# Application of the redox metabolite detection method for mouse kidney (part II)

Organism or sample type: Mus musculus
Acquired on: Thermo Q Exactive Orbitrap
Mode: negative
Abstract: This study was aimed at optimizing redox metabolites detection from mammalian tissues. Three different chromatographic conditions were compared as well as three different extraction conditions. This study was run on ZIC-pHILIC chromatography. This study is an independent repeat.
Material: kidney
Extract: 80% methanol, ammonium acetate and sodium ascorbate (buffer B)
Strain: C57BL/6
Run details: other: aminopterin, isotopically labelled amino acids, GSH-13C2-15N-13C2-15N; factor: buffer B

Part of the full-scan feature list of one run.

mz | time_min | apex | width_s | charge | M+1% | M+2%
311.100 | 9.44 | 7.3e4 | 16 | - | - | -
187.109 | 9.45 | 5.7e5 | 16 | 1 | 12 | -
299.025 | 9.45 | 4.2e5 | 15 | - | - | -
969.192 | 9.45 | 2.4e5 | 12 | 1 | 52 | -
74.025 | 9.45 | 1.8e5 | 6 | - | - | -
325.053 | 9.45 | 1.5e5 | 10 | - | - | -
493.089 | 9.45 | 1.0e5 | 13 | - | - | -
171.066 | 9.45 | 8.9e4 | 16 | - | - | -
145.098 | 9.45 | 7.9e4 | 7 | - | - | -
563.181 | 9.45 | 7.0e4 | 11 | - | - | -
341.109 | 9.46 | 3.7e5 | 13 | - | - | -
358.127 | 9.46 | 8.1e4 | 11 | - | - | -
231.099 | 9.47 | 5.5e5 | 14 | - | - | -
453.074 | 9.47 | 3.0e5 | 12 | 1 | 14 | -
223.109 | 9.47 | 2.7e5 | 9 | - | - | -
135.541 | 9.47 | 2.0e5 | 13 | - | - | -
116.960 | 9.47 | 1.9e5 | 43 | - | - | -
237.125 | 9.47 | 1.8e5 | 31 | - | - | -
318.047 | 9.47 | 1.6e5 | 10 | - | - | -
498.104 | 9.47 | 1.6e5 | 13 | - | - | -
228.099 | 9.47 | 1.0e5 | 11 | - | - | -
123.902 | 9.47 | 9.0e4 | 13 | - | - | -
502.135 | 9.47 | 8.3e4 | 9 | - | - | -
991.172 | 9.47 | 7.9e4 | 6 | - | - | -
475.055 | 9.47 | 7.8e4 | 10 | - | - | -
122.968 | 9.47 | 6.7e4 | 7 | - | - | -
653.141 | 9.49 | 1.8e5 | 9 | 1 | 36 | 7
380.063 | 9.49 | 9.4e4 | 13 | - | - | -
217.083 | 9.49 | 4.6e5 | 15 | - | - | -
351.051 | 9.49 | 3.2e5 | 18 | - | - | -
172.958 | 9.49 | 2.3e5 | 21 | - | - | -
129.541 | 9.49 | 2.0e5 | 10 | - | - | -
267.098 | 9.49 | 2.0e5 | 13 | - | - | -
350.040 | 9.49 | 1.7e5 | 9 | - | - | -
191.056 | 9.49 | 1.2e5 | 12 | - | - | -
304.115 | 9.49 | 1.1e5 | 10 | - | - | -
236.078 | 9.49 | 9.4e4 | 9 | - | - | -
340.068 | 9.49 | 9.2e4 | 15 | - | - | -
651.115 | 9.49 | 8.7e4 | 9 | - | - | -
135.945 | 9.49 | 7.9e4 | 15 | - | - | -
434.092 | 9.49 | 7.6e4 | 13 | - | - | -
330.055 | 9.51 | 8.9e4 | 12 | - | - | -
635.145 | 9.52 | 6.7e5 | 9 | 1 | 22 | 14
200.056 | 9.52 | 3.4e5 | 16 | - | - | -
166.029 | 9.52 | 2.1e5 | 21 | - | - | -
344.024 | 9.52 | 1.7e5 | 11 | - | - | -
657.126 | 9.52 | 1.4e5 | 10 | 1 | 31 | -
177.034 | 9.52 | 1.4e5 | 12 | - | - | -
396.116 | 9.52 | 1.1e5 | 6 | - | - | -
153.067 | 9.52 | 1.1e5 | 12 | - | - | -
361.996 | 9.52 | 9.4e4 | 13 | - | - | -
155.108 | 9.52 | 8.8e4 | 15 | - | - | -
631.180 | 9.52 | 7.9e4 | 9 | - | - | -
160.008 | 9.52 | 7.9e4 | 6 | - | - | -
166.023 | 9.52 | 7.8e4 | 7 | - | - | -
262.087 | 9.52 | 6.7e4 | 7 | - | - | -
593.145 | 9.54 | 1.2e5 | 10 | 1 | 30 | -
131.035 | 9.54 | 5.7e5 | 16 | - | - | -
166.054 | 9.54 | 2.2e5 | 38 | - | - | -
359.121 | 9.54 | 2.1e5 | 13 | - | - | -
378.098 | 9.54 | 2.0e5 | 10 | - | - | -
76.521 | 9.54 | 1.8e5 | 13 | - | - | -
293.043 | 9.54 | 1.1e5 | 13 | - | - | -
297.048 | 9.54 | 9.8e4 | 38 | - | - | -
280.208 | 9.54 | 7.5e4 | 3 | - | - | -
304.061 | 9.54 | 7.5e4 | 3 | - | - | -
208.020 | 9.54 | 7.2e4 | 9 | - | - | -
329.062 | 9.56 | 1.9e5 | 14 | - | - | -
410.051 | 9.56 | 7.5e4 | 12 | - | - | -
146.039 | 9.57 | 6.1e5 | 16 | - | - | -
614.166 | 9.57 | 3.3e5 | 9 | - | - | -
306.100 | 9.57 | 3.0e5 | 11 | - | - | -
370.138 | 9.57 | 1.9e5 | 12 | - | - | -
143.046 | 9.57 | 1.7e5 | 13 | - | - | -
440.051 | 9.57 | 1.6e5 | 8 | - | - | -
144.976 | 9.57 | 1.6e5 | 19 | - | - | -
261.150 | 9.57 | 1.6e5 | 35 | - | - | -
145.014 | 9.57 | 1.5e5 | 23 | - | - | -
299.137 | 9.57 | 1.4e5 | 7 | - | - | -
344.033 | 9.57 | 1.4e5 | 14 | - | - | -
460.025 | 9.57 | 1.4e5 | 9 | - | - | -
406.149 | 9.57 | 1.0e5 | 10 | - | - | -
673.094 | 9.57 | 9.7e4 | 4 | - | - | -
259.093 | 9.57 | 7.1e4 | 3 | - | - | -
382.101 | 9.59 | 6.5e5 | 10 | - | - | -
306.062 | 9.59 | 4.6e5 | 12 | - | - | -
475.112 | 9.59 | 3.1e5 | 6 | 1 | 14 | -
151.040 | 9.59 | 3.0e5 | 110 | - | - | -
199.025 | 9.59 | 3.0e5 | 19 | - | - | -
288.066 | 9.59 | 2.6e5 | 13 | - | - | -
103.999 | 9.59 | 2.6e5 | 90 | - | - | -
306.053 | 9.59 | 2.5e5 | 12 | - | - | -
345.088 | 9.59 | 2.1e5 | 16 | - | - | -
153.533 | 9.59 | 2.1e5 | 13 | - | - | -
265.148 | 9.59 | 1.7e5 | 7 | - | - | -
615.161 | 9.59 | 1.5e5 | 9 | - | - | -
497.094 | 9.59 | 1.5e5 | 8 | - | - | -
157.087 | 9.59 | 1.5e5 | 26 | - | - | -
254.078 | 9.59 | 1.3e5 | 10 | - | - | -
488.162 | 9.59 | 1.2e5 | 11 | - | - | -
201.004 | 9.59 | 1.2e5 | 10 | - | - | -
310.077 | 9.59 | 1.2e5 | 4 | - | - | -
456.199 | 9.59 | 1.0e5 | 7 | - | - | -
297.037 | 9.59 | 9.8e4 | 10 | - | - | -
226.103 | 9.59 | 8.7e4 | 6 | - | - | -
128.997 | 9.59 | 7.7e4 | 7 | - | - | -
416.084 | 9.61 | 1.0e5 | 11 | - | - | -
188.963 | 9.62 | 4.3e5 | 13 | - | - | -
543.114 | 9.62 | 3.6e5 | 6 | 1 | 16 | -
280.021 | 9.62 | 2.7e5 | 8 | - | - | -
101.061 | 9.62 | 2.6e5 | 559 | - | - | -
264.109 | 9.62 | 2.4e5 | 15 | - | - | -
337.063 | 9.62 | 2.2e5 | 9 | - | - | -
322.024 | 9.62 | 1.5e5 | 11 | - | - | -
334.125 | 9.62 | 1.1e5 | 7 | - | - | -
138.020 | 9.62 | 9.8e4 | 6 | - | - | -
118.041 | 9.62 | 8.0e4 | 18 | - | - | -
275.041 | 9.62 | 7.9e4 | 6 | - | - | -
279.233 | 9.62 | 7.5e4 | 4 | - | - | -
277.944 | 9.62 | 7.4e4 | 7 | - | - | -
258.038 | 9.64 | 6.8e5 | 10 | - | - | -
247.039 | 9.64 | 4.7e5 | 12 | 1 | 15 | -
146.054 | 9.64 | 4.4e5 | 18 | - | - | -
330.131 | 9.64 | 2.3e5 | 11 | 1 | 34 | -
266.940 | 9.64 | 2.2e5 | 10 | - | - | -
415.146 | 9.64 | 1.6e5 | 9 | - | - | -
105.936 | 9.64 | 1.4e5 | 13 | - | - | -
433.123 | 9.64 | 1.1e5 | 7 | - | - | -
281.984 | 9.64 | 1.0e5 | 9 | - | - | -
299.995 | 9.64 | 9.8e4 | 10 | - | - | -
320.063 | 9.64 | 8.1e4 | 7 | - | - | -
469.090 | 9.64 | 7.9e4 | 4 | - | - | -
353.028 | 9.64 | 7.3e4 | 4 | - | - | -
267.066 | 9.64 | 7.0e4 | 6 | - | - | -
331.055 | 9.66 | 1.0e5 | 12 | - | - | -
419.108 | 9.66 | 9.3e4 | 9 | - | - | -
130.051 | 9.66 | 3.8e5 | 16 | - | - | -
202.004 | 9.66 | 3.8e5 | 15 | - | - | -
335.075 | 9.66 | 2.6e5 | 12 | 1 | 18 | -
326.042 | 9.66 | 2.2e5 | 7 | - | - | -
331.046 | 9.66 | 2.0e5 | 10 | - | - | -
187.025 | 9.66 | 1.7e5 | 16 | - | - | -
339.064 | 9.66 | 1.3e5 | 4 | - | - | -
529.118 | 9.66 | 1.3e5 | 7 | 1 | 35 | -
399.059 | 9.66 | 9.7e4 | 4 | - | - | -
320.011 | 9.66 | 9.2e4 | 13 | - | - | -
349.019 | 9.66 | 8.6e4 | 4 | - | - | -
369.088 | 9.66 | 7.9e4 | 12 | - | - | -
285.082 | 9.66 | 7.6e4 | 4 | - | - | -
318.023 | 9.68 | 9.6e4 | 15 | - | - | -
561.085 | 9.68 | 8.0e4 | 12 | 1 | 16 | 22
152.060 | 9.69 | 5.0e5 | 15 | - | - | -
214.037 | 9.69 | 3.7e5 | 7 | - | - | -
96.978 | 9.69 | 2.5e5 | 55 | - | - | -
627.125 | 9.69 | 2.3e5 | 11 | 1 | 35 | -
348.024 | 9.69 | 1.9e5 | 4 | - | - | -
279.537 | 9.69 | 1.2e5 | 9 | - | - | -
201.982 | 9.69 | 1.2e5 | 9 | - | - | -
536.186 | 9.69 | 1.1e5 | 7 | 1 | 14 | -
403.149 | 9.69 | 9.5e4 | 10 | - | - | -
303.030 | 9.69 | 8.4e4 | 13 | - | - | -
454.168 | 9.69 | 8.3e4 | 9 | - | - | -
244.023 | 9.69 | 8.2e4 | 7 | - | - | -
382.550 | 9.69 | 7.9e4 | 4 | - | - | -
339.200 | 9.69 | 7.8e4 | 7 | - | - | -
220.065 | 9.69 | 7.7e4 | 7 | - | - | -
561.112 | 9.69 | 7.3e4 | 6 | - | - | -
620.123 | 9.69 | 6.9e4 | 7 | - | - | -
361.102 | 9.71 | 6.0e5 | 9 | - | - | -
560.082 | 9.71 | 3.5e5 | 12 | - | - | -
184.002 | 9.71 | 2.1e5 | 15 | - | - | -
313.058 | 9.71 | 2.1e5 | 11 | - | - | -
301.966 | 9.71 | 9.9e4 | 13 | - | - | -
234.979 | 9.71 | 8.2e4 | 6 | - | - | -
216.981 | 9.71 | 8.1e4 | 6 | - | - | -
364.053 | 9.71 | 7.8e4 | 9 | - | - | -
451.087 | 9.73 | 4.4e5 | 9 | - | - | -
260.089 | 9.74 | 5.8e5 | 13 | 1 | 9 | -
522.171 | 9.74 | 5.2e5 | 9 | 1 | 23 | 3
408.079 | 9.74 | 3.7e5 | 16 | - | - | -
218.067 | 9.74 | 3.6e5 | 13 | - | - | -
245.971 | 9.74 | 2.8e5 | 11 | - | - | -
183.971 | 9.74 | 2.2e5 | 10 | - | - | -
251.004 | 9.74 | 2.2e5 | 10 | 1 | 29 | -
440.154 | 9.74 | 1.9e5 | 7 | - | - | -
140.012 | 9.74 | 1.8e5 | 13 | - | - | -
468.130 | 9.74 | 1.7e5 | 11 | 1 | 12 | -
335.003 | 9.74 | 1.5e5 | 9 | - | - | -
157.087 | 9.74 | 1.3e5 | 53 | - | - | -
405.066 | 9.74 | 1.3e5 | 8 | - | - | -
351.094 | 9.74 | 1.2e5 | 9 | - | - | -
226.049 | 9.74 | 1.1e5 | 3 | - | - | -
243.027 | 9.74 | 9.2e4 | 7 | - | - | -
546.158 | 9.74 | 8.8e4 | 6 | - | - | -
388.014 | 9.74 | 8.7e4 | 9 | - | - | -
475.145 | 9.74 | 8.1e4 | 6 | - | - | -
419.048 | 9.74 | 7.5e4 | 4 | - | - | -
336.999 | 9.74 | 7.3e4 | 4 | - | - | -
224.083 | 9.74 | 7.2e4 | 7 | - | - | -
688.128 | 9.74 | 6.8e4 | 6 | - | - | -
301.066 | 9.76 | 4.9e5 | 9 | 1 | 3 | -
132.035 | 9.76 | 4.6e5 | 6 | - | - | -
224.023 | 9.76 | 3.2e5 | 14 | - | - | -
612.173 | 9.76 | 3.0e5 | 7 | 1 | 9 | -
129.056 | 9.76 | 1.9e5 | 6 | - | - | -
267.072 | 9.76 | 1.7e5 | 15 | - | - | -
88.004 | 9.76 | 1.3e5 | 77 | - | - | -
424.033 | 9.76 | 1.2e5 | 14 | - | - | -
142.051 | 9.76 | 1.1e5 | 15 | - | - | -
362.105 | 9.76 | 1.0e5 | 6 | - | - | -
305.071 | 9.76 | 8.5e4 | 13 | - | - | -
262.982 | 9.76 | 8.3e4 | 6 | - | - | -
239.140 | 9.76 | 8.0e4 | 7 | - | - | -
474.147 | 9.76 | 7.4e4 | 4 | - | - | -
383.073 | 9.76 | 7.3e4 | 4 | - | - | -
339.076 | 9.76 | 6.7e4 | 4 | - | - | -
236.031 | 9.79 | 6.6e5 | 15 | 1 | 2 | -
132.025 | 9.79 | 5.1e5 | 9 | - | - | -
559.069 | 9.79 | 4.4e5 | 14 | - | - | -
369.069 | 9.79 | 3.8e5 | 11 | - | - | -
115.040 | 9.79 | 3.7e5 | 19 | - | - | -
156.030 | 9.79 | 2.5e5 | 15 | - | - | -
132.023 | 9.79 | 2.0e5 | 10 | - | - | -
283.105 | 9.79 | 1.8e5 | 12 | - | - | -
202.036 | 9.79 | 1.7e5 | 6 | - | - | -
247.094 | 9.79 | 1.7e5 | 13 | - | - | -
242.078 | 9.79 | 1.3e5 | 10 | - | - | -
634.155 | 9.79 | 9.8e4 | 6 | - | - | -
318.047 | 9.79 | 8.2e4 | 6 | - | - | -
544.169 | 9.79 | 7.9e4 | 9 | - | - | -
290.034 | 9.79 | 6.8e4 | 4 | - | - | -
278.529 | 9.81 | 3.2e5 | 10 | - | - | -
137.041 | 9.81 | 5.3e5 | 15 | - | - | -
214.040 | 9.81 | 3.9e5 | 10 | - | - | -
194.013 | 9.81 | 3.3e5 | 13 | - | - | -
112.040 | 9.81 | 2.6e5 | 21 | - | - | -
215.046 | 9.81 | 1.9e5 | 15 | - | - | -
397.130 | 9.81 | 1.9e5 | 15 | - | - | -
246.063 | 9.81 | 1.9e5 | 3 | - | - | -
123.902 | 9.81 | 1.5e5 | 15 | - | - | -
260.023 | 9.81 | 1.0e5 | 19 | - | - | -
240.045 | 9.81 | 1.0e5 | 10 | - | - | -
313.974 | 9.81 | 8.4e4 | 7 | - | - | -
270.006 | 9.81 | 7.8e4 | 10 | - | - | -
530.152 | 9.83 | 1.1e5 | 9 | 1 | 10 | -
152.012 | 9.84 | 5.0e5 | 13 | - | - | -
318.060 | 9.84 | 4.3e5 | 11 | 1 | 15 | -
167.035 | 9.84 | 2.8e5 | 12 | - | - | -
347.087 | 9.84 | 2.6e5 | 11 | - | - | -
280.036 | 9.84 | 2.5e5 | 7 | - | - | -
154.028 | 9.84 | 2.3e5 | 16 | - | - | -
337.079 | 9.84 | 1.6e5 | 10 | - | - | -
226.049 | 9.84 | 1.4e5 | 6 | - | - | -
249.150 | 9.84 | 1.3e5 | 9 | - | - | -
123.993 | 9.84 | 1.1e5 | 13 | - | - | -
349.027 | 9.84 | 1.1e5 | 9 | - | - | -
145.051 | 9.84 | 9.1e4 | 42 | - | - | -
161.065 | 9.84 | 7.2e4 | 7 | - | - | -
552.135 | 9.84 | 7.2e4 | 6 | - | - | -
269.248 | 9.84 | 7.1e4 | 4 | - | - | -
301.053 | 9.84 | 6.7e4 | 23 | - | - | -
205.961 | 9.86 | 6.3e5 | 17 | - | - | -
315.096 | 9.86 | 6.1e5 | 10 | 1 | 15 | -
133.027 | 9.86 | 3.4e5 | 13 | - | - | -
343.092 | 9.86 | 3.0e5 | 12 | - | - | -
214.061 | 9.86 | 2.8e5 | 10 | - | - | -
269.089 | 9.86 | 2.6e5 | 13 | - | - | -
95.962 | 9.86 | 2.6e5 | 12 | - | - | -
207.956 | 9.86 | 2.5e5 | 15 | - | - | -
299.113 | 9.86 | 2.4e5 | 9 | - | - | -
427.125 | 9.86 | 1.6e5 | 7 | - | - | -
251.079 | 9.86 | 1.6e5 | 12 | - | - | -
497.225 | 9.86 | 1.4e5 | 9 | 1 | 31 | -
143.071 | 9.86 | 1.3e5 | 62 | - | - | -
190.018 | 9.86 | 1.3e5 | 16 | - | - | -
479.129 | 9.86 | 1.3e5 | 10 | - | - | -
154.062 | 9.86 | 1.2e5 | 39 | - | - | -
234.025 | 9.86 | 1.0e5 | 13 | - | - | -
169.986 | 9.86 | 9.5e4 | 9 | - | - | -
279.030 | 9.86 | 6.9e4 | 6 | - | - | -
287.050 | 9.88 | 4.1e5 | 10 | - | - | -
408.045 | 9.88 | 1.3e5 | 12 | 1 | 5 | -
132.036 | 9.89 | 4.3e5 | 9 | - | - | -
217.083 | 9.89 | 3.1e5 | 17 | - | - | -
132.036 | 9.89 | 2.9e5 | 7 | - | - | -
71.014 | 9.89 | 2.8e5 | 23 | - | - | -
250.093 | 9.89 | 2.4e5 | 14 | - | - | -
168.043 | 9.89 | 2.4e5 | 15 | - | - | -
187.988 | 9.89 | 2.0e5 | 10 | - | - | -
569.130 | 9.89 | 1.8e5 | 9 | 1 | 8 | -
487.111 | 9.89 | 1.7e5 | 7 | - | - | -
158.127 | 9.89 | 1.4e5 | 39 | - | - | -
200.069 | 9.89 | 1.4e5 | 10 | - | - | -
143.960 | 9.89 | 8.1e4 | 7 | - | - | -
250.145 | 9.89 | 8.1e4 | 10 | - | - | -
309.055 | 9.89 | 7.3e4 | 6 | - | - | -
320.988 | 9.90 | 1.5e5 | 9 | - | - | -
174.088 | 9.91 | 4.8e5 | 14 | - | - | -
87.009 | 9.91 | 4.2e5 | 45 | - | - | -
257.126 | 9.91 | 3.1e5 | 14 | 1 | 11 | -
131.083 | 9.91 | 3.0e5 | 18 | - | - | -
231.955 | 9.91 | 1.6e5 | 15 | - | - | -
478.091 | 9.91 | 1.1e5 | 13 | - | - | -
560.069 | 9.91 | 9.1e4 | 6 | - | - | -
228.064 | 9.91 | 9.1e4 | 9 | - | - | -
180.952 | 9.91 | 9.1e4 | 9 | - | - | -
116.983 | 9.91 | 9.0e4 | 13 | - | - | -
116.007 | 9.91 | 7.1e4 | 7 | - | - | -
326.026 | 9.93 | 3.8e5 | 10 | - | - | -
278.052 | 9.93 | 1.9e5 | 18 | - | - | -
526.086 | 9.93 | 1.6e5 | 10 | - | - | -
331.126 | 9.93 | 1.3e5 | 17 | - | - | -
274.980 | 9.93 | 1.2e5 | 9 | - | - | -
176.028 | 9.93 | 1.1e5 | 18 | - | - | -
272.054 | 9.93 | 1.0e5 | 12 | - | - | -
161.009 | 9.93 | 1.0e5 | 12 | - | - | -
362.050 | 9.93 | 9.8e4 | 8 | - | - | -
241.145 | 9.93 | 7.6e4 | 4 | - | - | -
143.976 | 9.93 | 7.6e4 | 7 | - | - | -
346.102 | 9.93 | 7.2e4 | 4 | - | - | -
472.063 | 9.95 | 9.0e4 | 8 | - | - | -
332.039 | 9.95 | 8.1e4 | 7 | - | - | -
326.111 | 9.96 | 2.0e5 | 11 | - | - | -
212.963 | 9.96 | 1.6e5 | 14 | - | - | -
142.999 | 9.96 | 1.3e5 | 20 | - | - | -
462.114 | 9.96 | 1.1e5 | 7 | 1 | 28 | -
98.025 | 9.96 | 9.5e4 | 26 | - | - | -
308.099 | 9.96 | 6.8e4 | 7 | - | - | -
518.070 | 9.96 | 6.8e4 | 8 | - | - | -
135.051 | 9.96 | 6.8e4 | 19 | - | - | -
447.991 | 9.98 | 6.9e4 | 19 | - | - | -
192.988 | 9.98 | 6.4e5 | 15 | - | - | -
248.984 | 9.98 | 5.1e5 | 14 | - | - | -
219.015 | 9.98 | 3.9e5 | 20 | - | - | -
598.037 | 9.98 | 3.8e5 | 8 | 1 | 13 | -
271.931 | 9.98 | 3.8e5 | 7 | 1 | 19 | -
495.101 | 9.98 | 3.7e5 | 12 | 2 | 37 | -
290.968 | 9.98 | 3.5e5 | 12 | 1 | 2 | -
365.003 | 9.98 | 3.0e5 | 8 | - | - | -
466.003 | 9.98 | 2.5e5 | 13 | - | - | -
333.023 | 9.98 | 2.4e5 | 9 | - | - | -
171.000 | 9.98 | 2.1e5 | 8 | - | - | -
362.032 | 9.98 | 2.0e5 | 11 | - | - | -
166.054 | 9.98 | 1.8e5 | 41 | - | - | -
212.507 | 9.98 | 1.6e5 | 15 | - | - | -
384.977 | 9.98 | 1.5e5 | 7 | - | - | -
329.732 | 9.98 | 1.5e5 | 9 | 3 | 32 | -
609.087 | 9.98 | 1.5e5 | 20 | - | - | -
216.135 | 9.98 | 1.4e5 | 15 | - | - | -
537.016 | 9.98 | 1.2e5 | 7 | - | - | -
366.966 | 9.98 | 1.2e5 | 9 | - | - | -
515.034 | 9.98 | 1.1e5 | 5 | - | - | -
272.930 | 9.98 | 1.1e5 | 5 | - | - | -
480.184 | 9.98 | 1.1e5 | 11 | - | - | -
364.011 | 9.98 | 1.1e5 | 8 | - | - | -
111.020 | 9.98 | 1.0e5 | 19 | - | - | -
421.039 | 9.98 | 8.7e4 | 9 | - | - | -
371.019 | 9.98 | 8.3e4 | 8 | - | - | -
336.070 | 9.98 | 8.0e4 | 13 | - | - | -
412.079 | 9.98 | 7.0e4 | 10 | - | - | -
391.029 | 10.00 | 2.0e5 | 8 | 1 | 5 | -
274.003 | 10.00 | 1.9e5 | 12 | - | - | -
326.961 | 10.00 | 1.1e5 | 16 | - | - | -
351.006 | 10.00 | 7.9e4 | 8 | - | - | -
581.044 | 10.00 | 6.7e4 | 8 | - | - | -
194.906 | 10.02 | 5.2e5 | 27 | - | - | -
176.056 | 10.02 | 4.3e5 | 15 | - | - | -
348.909 | 10.02 | 2.4e5 | 6 | - | - | -
422.954 | 10.02 | 2.3e5 | 9 | 1 | 12 | -
347.060 | 10.02 | 2.3e5 | 16 | 1 | 16 | -
268.937 | 10.02 | 2.0e5 | 6 | - | - | -
372.963 | 10.02 | 1.8e5 | 7 | - | - | -
327.030 | 10.02 | 1.8e5 | 9 | - | - | -
334.126 | 10.02 | 1.5e5 | 15 | 1 | 6 | -
158.994 | 10.02 | 1.5e5 | 12 | - | - | -
620.021 | 10.02 | 1.4e5 | 7 | 1 | 27 | -
117.929 | 10.02 | 1.1e5 | 16 | - | - | -
246.955 | 10.02 | 1.1e5 | 5 | - | - | -
509.069 | 10.02 | 1.0e5 | 4 | - | - | -
348.070 | 10.02 | 1.0e5 | 9 | - | - | -
513.123 | 10.02 | 9.8e4 | 8 | - | - | -
78.957 | 10.02 | 9.6e4 | 12 | - | - | -
503.999 | 10.02 | 7.7e4 | 12 | - | - | -
135.045 | 10.02 | 7.5e4 | 30 | - | - | -
307.044 | 10.02 | 6.8e4 | 12 | - | - | -
417.986 | 10.02 | 6.8e4 | 7 | - | - | -
485.058 | 10.04 | 3.7e5 | 9 | 1 | 13 | -
448.005 | 10.04 | 3.5e5 | 13 | - | - | -
348.034 | 10.04 | 1.9e5 | 9 | - | - | -
405.007 | 10.04 | 7.8e4 | 9 | - | - | -
553.048 | 10.04 | 7.8e4 | 9 | - | - | -
328.937 | 10.04 | 7.2e4 | 7 | - | - | -
463.968 | 10.04 | 7.1e4 | 9 | - | - | -
211.001 | 10.06 | 6.8e5 | 14 | - | - | -
470.084 | 10.06 | 4.9e5 | 9 | 1 | 15 | -
397.996 | 10.06 | 1.6e5 | 11 | 1 | 20 | -
103.040 | 10.06 | 1.3e5 | 20 | - | - | -
205.160 | 10.06 | 1.1e5 | 9 | - | - | -
382.048 | 10.06 | 1.0e5 | 8 | - | - | -
342.991 | 10.06 | 9.9e4 | 7 | - | - | -
